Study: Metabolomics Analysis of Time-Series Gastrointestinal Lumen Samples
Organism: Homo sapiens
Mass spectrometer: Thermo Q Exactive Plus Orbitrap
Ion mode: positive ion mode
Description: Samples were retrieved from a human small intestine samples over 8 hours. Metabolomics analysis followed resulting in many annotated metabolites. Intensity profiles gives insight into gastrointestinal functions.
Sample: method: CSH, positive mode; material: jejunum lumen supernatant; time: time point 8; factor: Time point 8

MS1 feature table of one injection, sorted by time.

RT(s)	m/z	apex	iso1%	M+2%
643	198.177	2.9e5	-	-
643	218.085	1.7e5	-	-
643	214.113	1.9e5	-	-
643	540.891	5.3e5	-	-
643	158.965	3.9e5	-	-
643	931.777	3.0e5	75	-
643	130.162	2.2e5	-	-
643	744.854	1.8e5	-	-
644	530.863	1.9e5	-	-
644	836.774	1.8e5	61	-
646	214.147	7.9e5	-	-
646	135.102	5.3e5	-	-
646	356.911	1.8e5	-	-
647	464.375	1.2e6	-	-
647	430.915	1.1e6	-	-
647	909.735	9.4e5	62	27
647	932.869	6.5e5	67	25
647	946.883	5.3e5	65	12
647	288.923	3.0e5	-	-
647	883.718	2.8e5	53	-
647	211.194	2.3e5	-	-
647	158.191	2.0e5	-	-
647	195.186	1.9e5	-	-
647	220.935	1.7e5	-	-
647	196.159	1.6e5	-	-
647	915.819	4.7e5	-	-
647	478.845	1.7e5	-	-
648	297.291	2.9e5	-	-
648	172.207	2.9e5	-	-
649	488.874	4.0e5	-	-
650	217.106	1.9e5	-	-
650	919.776	3.7e5	62	19
650	914.821	2.5e5	-	-
650	354.896	1.6e5	-	-
650	362.928	9.4e5	-	-
650	472.904	5.8e5	-	-
650	608.879	4.9e5	-	-
650	676.867	2.0e5	-	-
650	692.838	1.9e5	-	-
651	259.148	3.6e5	-	-
651	338.343	4.5e5	-	-
651	352.899	4.1e5	-	-
651	318.242	3.0e5	-	-
652	216.923	7.1e5	-	-
652	214.036	5.7e5	-	-
652	429.242	5.6e5	31	-
652	294.940	3.6e5	-	-
652	598.850	2.7e5	-	-
652	803.546	2.6e5	42	-
652	556.862	2.1e5	-	-
652	196.181	1.8e5	-	-
652	252.047	1.7e5	-	-
652	435.323	6.9e5	-	-
652	420.886	5.2e5	-	-
652	336.252	2.3e5	-	-
652	214.958	1.6e5	-	-
653	239.226	2.8e5	-	-
653	422.883	1.7e5	-	-
653	320.257	4.8e5	22	-
653	225.210	4.1e5	-	-
653	415.274	2.8e5	-	-
653	218.921	2.3e5	-	-
654	699.608	5.3e5	54	-
654	449.339	3.2e5	-	-
654	498.903	2.9e5	-	-
654	186.222	1.8e5	-	-
654	138.128	1.7e5	-	-
654	198.178	2.4e5	-	-
654	315.211	2.2e5	-	-
654	214.075	6.4e5	-	-
654	897.735	3.8e5	78	-
654	871.719	2.5e5	-	-
655	242.122	3.1e5	-	-
655	343.333	1.8e5	-	-
655	385.380	3.1e5	-	-
655	298.275	2.3e5	-	-
656	935.888	1.3e6	40	-
656	214.033	8.7e5	-	-
656	919.849	3.4e5	-	-
656	949.749	3.3e5	83	-
656	876.335	5.8e5	67	-
656	824.772	3.3e5	-	-
657	976.765	2.9e5	-	-
658	916.833	1.1e6	-	-
658	976.914	7.2e5	-	-
658	924.749	6.3e5	-	-
658	890.822	5.7e5	-	-
658	212.694	4.4e5	-	-
658	226.454	3.4e5	-	-
658	212.699	2.8e5	-	-
658	212.945	2.7e5	-	-
658	236.168	4.4e5	-	-
659	877.297	5.9e5	-	-
659	243.472	2.7e5	-	-
659	141.004	2.5e5	-	-
660	158.031	2.7e5	-	-
660	198.177	3.8e5	-	-
661	369.353	1.1e6	-	-
661	975.765	7.6e5	-	-
661	243.221	4.3e5	-	-
661	304.183	6.6e5	-	-
661	159.027	1.6e5	-	-
662	214.146	8.3e5	-	-
662	214.110	4.2e5	-	-
662	976.767	5.0e5	-	-
662	370.356	2.7e5	-	-
662	383.365	4.4e5	-	-
662	214.067	2.2e5	-	-
662	180.102	2.0e5	-	-
663	923.750	9.8e5	59	-
663	956.868	2.2e5	69	-
663	534.454	2.0e5	-	-
663	302.142	1.7e5	-	-
664	897.735	1.8e5	62	-
665	259.148	3.7e5	-	-
666	933.792	3.5e5	71	-
666	214.116	1.9e5	-	-
667	214.149	8.4e5	-	-
667	158.191	1.9e5	-	-
667	196.181	1.7e5	-	-
667	897.868	5.3e5	64	29
667	939.916	7.2e5	-	-
667	890.766	3.2e5	64	17
667	198.178	2.9e5	-	-
668	953.931	5.6e5	57	21
668	356.911	1.8e5	-	-
668	288.923	3.5e5	-	-
668	130.162	2.4e5	-	-
669	869.764	4.8e5	-	-
669	940.919	4.4e5	-	-
669	864.806	6.4e5	64	17
669	438.350	2.1e5	-	-
670	944.868	2.9e5	-	-
670	1000.931	1.9e5	-	-
671	214.148	7.8e5	11	-
671	239.226	2.6e5	-	-
671	870.765	2.1e5	45	-
671	921.792	1.2e6	50	22
671	916.837	1.1e6	84	-
671	960.900	7.6e5	74	26
671	974.915	6.1e5	69	21
671	911.750	4.0e5	74	-
672	937.767	3.0e5	48	-
673	430.915	1.1e6	-	-
673	214.106	4.7e5	-	-
673	488.874	3.6e5	-	-
673	692.838	1.8e5	-	-
673	608.879	5.2e5	-	-
673	556.862	2.1e5	-	-
673	803.547	2.0e5	-	-
673	422.328	1.8e5	-	-
674	540.892	5.8e5	-	-
674	498.903	3.0e5	-	-
674	472.904	6.1e5	-	-
674	449.339	2.9e5	-	-
674	436.328	2.3e5	-	-
674	422.884	1.8e5	-	-
675	214.035	7.9e5	-	-
675	429.242	6.5e5	-	-
675	318.242	3.7e5	26	-
675	214.152	3.6e5	-	-
675	336.252	2.6e5	-	-
675	216.924	6.0e5	-	-
675	211.194	2.1e5	-	-
675	217.106	2.0e5	-	-
676	214.113	2.4e5	-	-
676	218.921	2.4e5	-	-
676	173.079	1.7e5	-	-
676	478.845	1.6e5	-	-
676	320.257	4.8e5	13	-
676	530.863	2.1e5	-	-
676	214.116	1.8e5	-	-
677	598.851	2.6e5	-	-
677	430.245	2.2e5	-	-
677	420.887	5.2e5	-	-
677	352.899	4.4e5	-	-
677	294.940	4.3e5	-	-
677	701.624	2.5e5	-	-
677	180.103	1.6e5	-	-
678	214.031	7.5e5	15	-
678	214.146	7.2e5	-	-
678	676.867	2.1e5	-	-
678	158.035	1.6e5	-	-
678	951.780	2.1e5	-	-
678	196.181	1.8e5	-	-
678	936.811	8.5e5	-	-
678	397.383	6.3e5	32	-
678	696.668	2.1e5	31	-
679	884.780	1.2e6	-	-
679	1021.882	1.9e5	-	-
679	899.750	1.7e5	66	-
679	214.071	3.1e5	-	-
679	936.888	2.2e5	-	-
679	213.228	2.0e5	-	-
680	236.169	2.1e5	-	-
681	958.884	1.3e6	58	-
681	1000.932	1.1e6	99	24
681	226.205	1.0e6	21	-
681	1014.948	8.5e5	95	33
681	226.456	7.2e5	-	-
681	226.212	6.2e5	-	-
681	885.783	5.0e5	16	-
681	977.780	4.5e5	75	-
681	946.881	4.3e5	76	-
681	226.463	4.0e5	-	-
681	603.537	3.9e5	44	-
681	945.865	3.1e5	-	-
681	986.915	3.1e5	31	-
681	852.805	3.0e5	74	-
681	198.178	2.9e5	-	-
681	905.352	2.7e5	-	-
681	927.771	2.7e5	-	-
681	219.701	2.7e5	-	-
681	1020.880	2.4e5	-	-
681	1113.755	1.9e5	45	-
681	605.552	6.7e5	40	-
681	918.853	3.8e5	69	62
682	957.865	2.3e5	-	-
682	384.368	1.7e5	-	-
682	905.945	2.6e5	-	-
682	192.139	1.8e5	-	-
683	214.035	8.4e5	-	-
683	304.179	3.7e5	-	-
683	214.145	7.0e5	-	-
683	350.256	2.2e5	-	-
683	195.123	2.2e5	-	-
684	925.766	8.7e5	56	-
684	139.123	7.9e5	-	-
684	131.163	1.1e6	-	-
685	937.814	3.2e5	-	-
685	196.181	1.8e5	-	-
686	131.163	1.3e6	-	-
686	556.862	2.4e5	-	-
686	951.782	2.2e5	45	-
687	142.004	4.4e5	-	-
687	478.845	1.9e5	-	-
687	498.903	2.9e5	-	-
687	410.858	2.0e5	-	-
688	1433.293	5.6e5	42	-
688	354.896	1.9e5	-	-
689	367.337	1.3e6	31	-
689	727.639	1.2e6	62	17
689	722.684	8.4e5	62	15
689	288.923	3.3e5	-	-
689	750.715	2.8e5	56	-
689	1428.337	2.1e5	-	-
689	743.614	3.0e5	52	-
689	214.064	1.7e5	-	-
690	1432.289	3.7e5	-	-
690	676.867	2.7e5	-	-
690	343.333	2.0e5	-	-
690	702.866	1.9e5	-	-
690	214.144	3.3e5	-	-
690	214.068	2.1e5	-	-
691	315.211	2.9e5	-	-
691	892.836	1.9e5	70	-
691	897.791	1.8e5	71	-
691	187.062	3.8e5	-	-
691	918.852	2.5e5	75	23
691	196.180	1.7e5	-	-
692	488.874	4.3e5	-	-
692	142.004	3.9e5	-	-
692	566.891	2.0e5	-	-
693	216.923	6.5e5	-	-
693	923.808	3.3e5	84	16
693	336.252	3.1e5	-	-
694	608.879	5.6e5	-	-
694	144.175	2.4e5	-	-
694	352.899	4.7e5	-	-
694	415.274	3.0e5	-	-
694	187.058	2.3e5	-	-
694	422.884	2.3e5	-	-
695	225.210	5.0e5	-	-
695	252.047	1.6e5	-	-
695	213.228	2.1e5	-	-
695	214.958	2.0e5	-	-
697	429.242	7.0e5	-	-
697	803.546	2.5e5	-	-
697	211.194	2.3e5	-	-
697	744.854	1.9e5	-	-
697	139.123	7.7e5	-	-
697	472.904	6.3e5	-	-
697	420.886	5.8e5	-	-
697	320.257	4.8e5	25	-
697	318.242	4.4e5	-	-
697	294.940	4.3e5	-	-
697	239.226	2.9e5	-	-
697	334.237	2.2e5	-	-
697	304.262	2.1e5	-	-
697	692.837	1.8e5	-	-
697	258.151	1.8e5	-	-
698	530.862	2.4e5	-	-
698	138.128	1.9e5	-	-
698	151.097	1.8e5	-	-
698	196.181	1.6e5	-	-
698	214.150	6.8e5	-	-
699	236.073	1.4e6	14	-
699	540.892	6.2e5	-	-
699	598.850	2.9e5	-	-
699	430.245	1.9e5	-	-
699	362.928	1.1e6	-	-
699	217.106	2.4e5	-	-
700	449.339	2.7e5	-	-
700	424.898	1.7e5	-	-
700	804.549	1.6e5	-	-
700	214.958	1.8e5	-	-
702	976.931	8.3e5	70	26
702	953.798	5.4e5	-	-
702	989.934	2.5e5	-	-
702	927.781	2.5e5	56	-
702	214.068	1.9e5	-	-
702	210.059	1.8e5	-	-
703	125.108	6.9e5	6	-
703	990.946	6.7e5	67	25
703	960.899	1.3e6	70	30
703	1016.963	1.3e6	82	38
704	954.802	3.7e5	51	-
704	988.931	3.1e5	-	-
704	940.834	2.5e5	-	-
704	196.181	1.7e5	-	-
704	214.113	2.3e5	-	-
705	422.328	2.0e5	-	-
705	744.855	1.6e5	-	-
706	958.884	9.4e5	55	-
706	435.323	8.1e5	-	-
706	158.965	5.1e5	-	-
706	963.840	4.8e5	76	-
706	450.359	3.0e5	-	-
706	1029.966	1.8e5	-	-
706	218.921	2.9e5	-	-
706	130.162	2.0e5	-	-
707	301.196	4.0e5	-	-
707	534.454	1.9e5	-	-
708	159.036	2.4e5	-	-
708	220.052	1.7e5	-	-
708	391.256	1.7e5	-	-
708	178.134	1.7e5	-	-
709	214.109	3.8e5	-	-
709	448.352	2.2e5	-	-
709	370.230	2.2e5	-	-
709	214.068	1.8e5	-	-
709	244.215	5.0e5	-	-
709	236.168	4.8e5	-	-
710	214.146	9.0e5	-	-
710	205.196	4.2e5	-	-
710	1440.333	3.0e5	-	-
710	1414.339	1.4e6	126	96
710	159.149	1.2e6	-	-
710	159.037	1.1e6	16	-
710	159.260	6.8e5	-	-
710	133.102	6.1e5	-	-
710	751.712	6.0e5	-	-
710	358.085	3.9e5	-	-
710	159.042	3.6e5	-	-
710	159.153	3.5e5	-	-
710	357.834	3.4e5	47	-
710	808.794	1.5e6	78	17
710	135.117	1.4e6	-	-
710	181.176	1.3e6	-	-
710	707.673	1.3e6	54	11
710	203.180	1.3e6	-	-
710	189.164	1.2e6	-	-
710	287.274	1.2e6	22	-
710	219.212	1.2e6	11	-
710	259.243	1.1e6	-	-
710	273.259	1.1e6	-	-
710	181.422	1.1e6	-	-
710	946.884	1.1e6	-	-
710	149.133	9.7e5	-	-
710	370.384	8.7e5	-	-
710	233.227	8.6e5	-	-
710	215.180	8.2e5	-	-
710	780.762	8.2e5	76	-
710	229.196	8.2e5	-	-
710	279.160	7.6e5	-	-
710	181.427	7.3e5	-	-
710	313.290	7.3e5	-	-
710	371.317	6.8e5	-	-
710	725.627	6.6e5	-	-
710	447.348	6.5e5	-	-
710	386.379	6.5e5	-	-
710	247.243	6.3e5	-	-
710	217.196	6.2e5	-	-
710	245.227	5.9e5	-	-
710	285.259	5.4e5	-	-
710	271.243	4.9e5	-	-
710	745.629	4.9e5	31	-
710	370.223	4.9e5	-	-
710	724.334	4.2e5	-	-
710	163.149	4.2e5	-	-
710	128.062	4.1e5	-	-
710	737.698	3.9e5	-	-
710	299.274	3.9e5	-	-
710	750.715	3.5e5	-	-
710	920.867	3.4e5	-	-
710	159.117	3.4e5	-	-
710	131.086	3.3e5	-	-
710	187.149	3.1e5	-	-
710	301.290	3.0e5	-	-
710	181.673	2.1e5	-	-
